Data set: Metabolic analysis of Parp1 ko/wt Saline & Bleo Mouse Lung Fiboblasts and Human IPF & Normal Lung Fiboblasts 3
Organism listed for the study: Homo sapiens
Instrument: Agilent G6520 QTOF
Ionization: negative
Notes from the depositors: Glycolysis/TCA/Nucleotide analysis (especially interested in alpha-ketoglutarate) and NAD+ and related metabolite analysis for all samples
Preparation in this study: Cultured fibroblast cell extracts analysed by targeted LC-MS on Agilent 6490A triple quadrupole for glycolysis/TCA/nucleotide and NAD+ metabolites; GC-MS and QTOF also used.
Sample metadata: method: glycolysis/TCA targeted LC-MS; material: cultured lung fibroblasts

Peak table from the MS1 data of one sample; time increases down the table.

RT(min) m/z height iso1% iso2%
11.20 195.808 7.2e2 - -
11.20 1007.997 7.2e2 - -
11.25 479.070 5.8e2 - -
11.27 241.214 8.9e2 - -
11.27 339.029 6.1e2 - -
11.27 984.584 4.8e2 - -
11.30 138.019 6.8e2 - -
11.30 728.988 6.7e2 - -
11.32 909.055 5.7e2 - -
11.33 263.055 7.0e2 - -
11.33 136.892 6.3e2 - -
11.33 137.032 6.0e2 - -
11.35 581.955 8.8e2 - -
11.35 299.002 7.4e2 - -
11.37 233.924 4.7e2 - -
11.40 209.934 5.0e2 - -
11.45 1005.970 1.1e3 - -
11.45 258.920 8.9e2 - -
11.45 263.050 8.0e2 - -
11.45 274.050 7.7e2 - -
11.45 130.086 6.9e2 - -
11.45 161.840 4.7e2 - -
11.47 1063.010 5.2e2 - -
11.48 208.069 7.4e2 - -
11.48 115.041 6.0e2 - -
11.52 281.246 6.6e2 - -
11.52 177.042 5.5e2 - -
11.52 209.066 4.8e2 - -
11.55 174.990 6.6e2 - -
11.57 284.265 1.0e3 - -
11.58 285.101 1.2e3 - -
11.58 339.031 5.9e2 - -
11.58 197.806 5.8e2 - -
11.63 866.006 5.0e2 - -
11.65 325.015 1.1e3 - -
11.68 281.249 7.8e2 - -
11.68 92.926 6.9e2 - -
11.68 728.994 6.0e2 - -
11.70 299.002 8.9e2 - -
11.70 177.038 7.2e2 - -
11.70 233.921 5.3e2 - -
11.75 199.169 6.3e2 - -
11.78 989.018 5.0e2 - -
11.78 269.245 4.8e2 - -
11.80 281.245 7.2e2 - -
11.80 208.071 6.2e2 - -
11.80 195.809 5.3e2 - -
11.82 101.024 1.1e3 - -
11.83 176.047 6.7e2 - -
11.83 999.013 5.2e2 - -
11.85 234.922 6.7e2 - -
11.85 136.965 5.8e2 - -
11.86 288.907 9.5e2 - -
11.86 208.068 6.0e2 - -
11.86 118.968 5.8e2 - -
11.88 227.201 9.4e2 - -
11.90 171.134 8.5e2 - -
11.91 171.103 1.0e3 - -
11.95 284.267 1.0e3 - -
11.95 292.889 5.3e2 - -
11.96 288.907 1.1e3 - -
11.96 325.016 8.8e2 - -
11.96 299.002 7.0e2 - -
12.00 192.958 5.2e2 - -
12.01 940.000 5.1e2 - -
12.01 364.888 4.7e2 - -
12.05 208.071 7.2e2 - -
12.05 138.019 6.4e2 - -
12.05 254.960 6.0e2 - -
12.06 230.916 5.1e2 - -
12.10 161.011 6.6e2 - -
12.10 253.217 6.2e2 - -
12.11 258.848 7.2e2 - -
12.13 1005.972 9.6e2 - -
12.13 261.061 9.0e2 - -
12.13 174.988 7.1e2 - -
12.13 909.053 5.2e2 - -
12.15 121.032 1.1e3 - -
12.15 281.247 8.4e2 - -
12.15 978.976 7.8e2 - -
12.15 235.179 7.5e2 - -
12.16 150.885 9.3e2 - -
12.16 254.958 7.3e2 - -
12.16 183.004 5.8e2 - -
12.16 173.954 5.2e2 - -
12.20 233.001 5.2e2 - -
12.25 241.219 7.4e2 - -
12.25 268.801 5.8e2 - -
12.26 227.200 1.1e3 - -
12.26 193.050 9.1e2 - -
12.26 280.973 8.5e2 - -
12.26 152.882 7.5e2 - -
12.26 304.933 4.9e2 - -
12.28 280.891 7.9e2 - -
12.30 249.975 4.8e2 - -
12.30 262.931 4.8e2 - -
12.31 250.833 5.9e2 - -
12.31 352.858 5.2e2 - -
12.31 94.981 5.0e2 - -
12.31 258.986 4.8e2 - -
